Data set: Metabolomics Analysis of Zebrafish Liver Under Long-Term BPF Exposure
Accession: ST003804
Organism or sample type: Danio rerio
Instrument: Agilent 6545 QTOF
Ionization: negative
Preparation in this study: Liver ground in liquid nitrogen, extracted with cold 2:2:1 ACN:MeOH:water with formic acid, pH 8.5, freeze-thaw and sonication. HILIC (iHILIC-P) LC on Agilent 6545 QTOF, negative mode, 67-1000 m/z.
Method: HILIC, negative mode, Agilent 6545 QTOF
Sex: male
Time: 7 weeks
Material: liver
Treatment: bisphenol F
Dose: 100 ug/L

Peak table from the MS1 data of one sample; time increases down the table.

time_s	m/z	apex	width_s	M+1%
35	129.0	3.3e2	7	-
38	150.0	3.6e2	18	-
41	101.0	3.0e2	16	-
45	154.9	3.2e2	10	-
45	85.0	2.3e2	6	-
53	560.9	3.2e2	9	-
54	353.2	3.7e2	4	-
54	481.3	3.7e2	4	-
54	416.3	3.5e2	4	-
54	777.6	3.0e2	4	-
57	357.3	3.6e2	4	-
62	760.5	3.6e2	4	-
62	239.1	3.6e2	6	-
64	223.0	3.7e2	4	-
69	873.7	3.4e2	8	-
69	155.1	3.1e2	7	-
71	740.3	2.7e2	6	-
73	93.0	3.8e2	43	-
73	381.2	3.4e2	6	-
79	147.0	3.5e2	5	-
80	128.0	2.4e2	6	-
82	210.9	3.5e2	10	-
85	105.9	3.1e2	19	-
87	485.1	2.9e2	14	-
90	272.9	3.1e2	16	-
101	893.6	3.4e2	9	-
102	850.6	3.7e2	11	61
102	764.5	3.6e2	9	-
103	227.1	3.7e2	8	-
103	532.3	3.4e2	7	-
104	203.9	2.9e2	9	-
104	842.5	2.8e2	7	-
105	265.1	3.4e2	8	-
105	869.6	3.3e2	7	-
105	852.6	3.0e2	9	-
106	966.0	3.6e2	129	-
106	139.0	2.9e2	6	-
109	173.0	3.8e2	9	-
112	143.0	3.6e2	24	-
114	177.0	3.4e2	7	-
